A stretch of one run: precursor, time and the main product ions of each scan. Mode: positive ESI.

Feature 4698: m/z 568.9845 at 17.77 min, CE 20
• 268.9977 <100>
• 254.9830 <52>
• 186.9958 <47>
• 418.9878 <29>
• 104.9932 <26>

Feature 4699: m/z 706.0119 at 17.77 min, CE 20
• 268.9983 <100>
• 433.0050 <52>
• 515.0079 <49>
• 500.9940 <19>
• 186.9945 <17>
• 418.9885 <17>
• 351.0038 <15>
• 104.9925 <13>
• 254.9825 <10>
• 597.0129 <10>

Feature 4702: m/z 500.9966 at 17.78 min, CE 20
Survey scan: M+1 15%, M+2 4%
• 268.9977 <100>
• 186.9946 <69>
• 104.9924 <55>
• 254.9816 <44>
• 418.9897 <30>
• 433.0047 <17>
• 351.0006 <11>
• 172.9790 <11>
• 336.9836 <9>
• 270.0014 <7>

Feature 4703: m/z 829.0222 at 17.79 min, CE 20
• 515.0092 <100>
• 433.0053 <75>
• 500.9936 <61>
• 664.9957 <34>
• 268.9978 <31>
• 418.9896 <23>
• 679.0156 <21>
• 516.0088 <17>
• 582.9974 <15>
• 597.0128 <13>

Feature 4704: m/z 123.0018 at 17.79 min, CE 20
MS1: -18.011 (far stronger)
• 81.0307 <100>

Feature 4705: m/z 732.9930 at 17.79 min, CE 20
• 268.9971 <100>
• 515.0052 <78>
• 433.0038 <73>
• 186.9950 <35>
• 597.0127 <27>
• 583.0007 <26>
• 418.9883 <25>

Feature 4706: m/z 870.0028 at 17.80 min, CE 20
• 515.0064 <100>
• 433.0065 <56>
• 268.9977 <55>
• 597.0090 <30>
• 500.9946 <25>
• 679.0134 <24>
• 761.0181 <18>
• 351.0026 <17>
• 418.9893 <17>

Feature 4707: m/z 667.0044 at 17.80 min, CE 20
• 268.9976 <100>
• 500.9925 <52>
• 433.0049 <47>
• 515.0087 <44>
• 254.9814 <24>
• 418.9877 <24>
• 664.9978 <21>
• 186.9949 <17>
• 350.9995 <17>
• 104.9929 <14>

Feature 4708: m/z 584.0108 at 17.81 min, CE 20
• 268.9976 <100>
• 254.9821 <32>
• 186.9945 <29>
• 418.9887 <27>
• 433.0045 <26>
• 500.9926 <23>
• 104.9922 <18>
• 515.0078 <10>
• 270.0011 <7>
• 351.0010 <5>

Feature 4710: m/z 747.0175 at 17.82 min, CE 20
• 268.9979 <100>
• 433.0052 <65>
• 515.0079 <54>
• 500.9918 <46>
• 582.9932 <44>
• 418.9903 <34>
• 597.0099 <25>
• 254.9820 <24>
• 351.0033 <17>
• 664.9969 <14>

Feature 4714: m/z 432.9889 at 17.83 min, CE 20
• 104.9924 <100>
• 268.9981 <59>
• 186.9950 <56>
• 270.0017 <4>

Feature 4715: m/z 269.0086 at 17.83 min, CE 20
• 104.9924 <100>
• 186.9948 <10>

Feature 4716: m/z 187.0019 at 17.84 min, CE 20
• 104.9923 <100>

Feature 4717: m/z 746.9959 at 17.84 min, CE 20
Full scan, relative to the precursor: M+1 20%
• 268.9974 <100>
• 433.0041 <75>
• 515.0092 <57>
• 500.9930 <48>
• 582.9958 <46>
• 418.9900 <36>
• 747.0015 <28>
• 597.0127 <25>
• 351.0010 <20>
• 665.0042 <19>

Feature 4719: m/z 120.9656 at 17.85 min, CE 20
• 81.0309 <100>

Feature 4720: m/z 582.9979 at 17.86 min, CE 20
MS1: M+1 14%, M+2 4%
• 268.9978 <100>
• 186.9950 <37>
• 418.9889 <34>
• 433.0046 <31>
• 254.9820 <30>
• 500.9937 <23>
• 104.9923 <19>
• 515.0096 <13>
• 351.0030 <8>
• 269.9995 <6>

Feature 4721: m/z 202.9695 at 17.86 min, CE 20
• 104.9925 <100>

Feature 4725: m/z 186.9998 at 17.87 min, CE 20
• 104.9925 <100>

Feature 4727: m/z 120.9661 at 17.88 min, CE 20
• 81.0313 <100>

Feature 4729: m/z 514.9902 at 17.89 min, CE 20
• 268.9978 <100>
• 186.9947 <71>
• 104.9924 <45>
• 433.0045 <37>
• 351.0015 <10>
• 270.0013 <6>
• 434.0085 <4>

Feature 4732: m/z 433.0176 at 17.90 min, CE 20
• 104.9924 <100>
• 268.9981 <63>
• 186.9949 <59>
• 270.0009 <4>

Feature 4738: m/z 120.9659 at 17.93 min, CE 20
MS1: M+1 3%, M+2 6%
• 81.0313 <100>

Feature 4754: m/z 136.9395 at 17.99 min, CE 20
• 81.0310 <100>

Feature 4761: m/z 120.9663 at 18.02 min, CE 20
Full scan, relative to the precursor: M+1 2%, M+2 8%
• 81.0307 <100>

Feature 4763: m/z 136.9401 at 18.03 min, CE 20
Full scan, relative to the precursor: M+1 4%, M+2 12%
• 81.0312 <100>

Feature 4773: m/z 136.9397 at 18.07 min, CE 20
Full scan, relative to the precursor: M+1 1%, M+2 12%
• 81.0310 <100>

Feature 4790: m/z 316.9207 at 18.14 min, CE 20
• 136.9405 <100>

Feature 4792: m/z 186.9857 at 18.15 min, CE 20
• 104.9925 <100>
• 105.9967 <3>

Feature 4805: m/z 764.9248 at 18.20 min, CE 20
• 284.9731 <100>
• 448.9751 <93>
• 516.9680 <62>
• 598.9709 <55>
• 433.0046 <55>
• 434.9608 <52>
• 530.9835 <48>
• 268.9989 <42>
• 136.9391 <39>

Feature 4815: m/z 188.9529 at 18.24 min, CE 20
• 104.9925 <100>
• 105.9958 <5>

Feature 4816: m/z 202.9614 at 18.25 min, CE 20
• 120.9661 <100>
• 104.9926 <29>

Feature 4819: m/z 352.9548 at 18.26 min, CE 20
• 104.9924 <100>
• 186.9950 <34>
• 268.9977 <25>
• 120.9666 <11>
• 202.9690 <7>
• 106.9505 <4>
• 270.9554 <3>

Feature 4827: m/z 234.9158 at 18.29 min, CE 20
• 136.9406 <100>

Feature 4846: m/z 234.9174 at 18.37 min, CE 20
• 136.9393 <100>

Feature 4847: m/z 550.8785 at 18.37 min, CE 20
• 136.9396 <100>
• 218.9442 <47>
• 300.9456 <44>
• 286.9291 <43>
• 220.9395 <31>
• 138.9373 <27>
• 284.9716 <27>
• 302.9029 <25>
• 122.9240 <23>

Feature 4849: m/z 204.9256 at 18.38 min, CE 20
• 120.9668 <100>
• 104.9923 <55>
• 122.9244 <50>

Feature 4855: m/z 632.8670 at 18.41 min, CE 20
• 136.9393 <100>
• 300.9475 <80>
• 302.9058 <74>
• 316.9182 <59>

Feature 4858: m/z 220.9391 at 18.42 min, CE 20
• 136.9395 <100>
• 138.9384 <16>

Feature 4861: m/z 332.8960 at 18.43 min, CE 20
• 136.9405 <100>

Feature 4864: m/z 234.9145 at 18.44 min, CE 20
• 136.9398 <100>

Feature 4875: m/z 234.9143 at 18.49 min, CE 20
• 136.9400 <100>

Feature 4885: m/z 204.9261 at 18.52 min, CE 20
• 120.9665 <100>
• 122.9230 <91>

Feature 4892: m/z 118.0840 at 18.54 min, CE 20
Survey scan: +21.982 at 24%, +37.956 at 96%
• 118.0853 <100>

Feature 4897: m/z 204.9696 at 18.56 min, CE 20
• 120.9664 <100>
• 122.9242 <99>

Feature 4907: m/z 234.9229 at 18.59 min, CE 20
• 136.9399 <100>

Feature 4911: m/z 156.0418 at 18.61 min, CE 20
• 98.9746 <100>

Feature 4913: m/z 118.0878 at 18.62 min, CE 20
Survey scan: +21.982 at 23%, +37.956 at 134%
• 118.0860 <100>

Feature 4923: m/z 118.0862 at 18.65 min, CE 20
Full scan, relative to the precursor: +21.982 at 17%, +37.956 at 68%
• 118.0866 <100>

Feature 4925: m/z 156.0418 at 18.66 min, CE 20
• 98.9753 <100>

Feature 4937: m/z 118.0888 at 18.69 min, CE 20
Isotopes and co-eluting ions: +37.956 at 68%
• 118.0861 <100>

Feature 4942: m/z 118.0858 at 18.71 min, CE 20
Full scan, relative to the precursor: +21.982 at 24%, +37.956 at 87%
• 118.0863 <100>

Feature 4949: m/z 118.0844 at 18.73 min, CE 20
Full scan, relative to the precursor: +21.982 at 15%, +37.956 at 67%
• 118.0856 <100>

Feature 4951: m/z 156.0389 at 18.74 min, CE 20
• 98.9748 <100>

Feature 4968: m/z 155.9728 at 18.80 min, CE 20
• 98.9755 <100>

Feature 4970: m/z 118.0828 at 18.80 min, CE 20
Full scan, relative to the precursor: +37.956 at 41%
• 118.0862 <100>

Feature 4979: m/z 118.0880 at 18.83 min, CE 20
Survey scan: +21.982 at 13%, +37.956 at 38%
• 118.0857 <100>

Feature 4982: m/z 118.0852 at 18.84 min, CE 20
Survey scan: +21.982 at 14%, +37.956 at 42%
• 118.0861 <100>

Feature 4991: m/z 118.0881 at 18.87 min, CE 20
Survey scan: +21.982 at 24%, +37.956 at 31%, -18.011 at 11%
• 118.0860 <100>

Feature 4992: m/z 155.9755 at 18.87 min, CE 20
• 98.9746 <100>

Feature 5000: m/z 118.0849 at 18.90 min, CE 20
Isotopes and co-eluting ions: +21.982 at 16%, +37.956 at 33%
• 118.0863 <100>

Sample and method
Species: Homo sapiens
Mass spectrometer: Bruker Impact II QqTOF
Preparation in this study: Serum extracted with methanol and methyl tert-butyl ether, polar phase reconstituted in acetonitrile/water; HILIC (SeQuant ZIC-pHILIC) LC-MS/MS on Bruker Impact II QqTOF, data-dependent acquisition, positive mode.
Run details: material: serum; method: HILIC; SeQuant ZIC-pHILIC Column; Bruker Impact II QqTOF; clinical group: decompensated NAFLD-related cirrhosis; chromatography: HILIC; SeQuant ZIC-pHILIC Column
Dataset: Cirrhosis-related metabolomics study
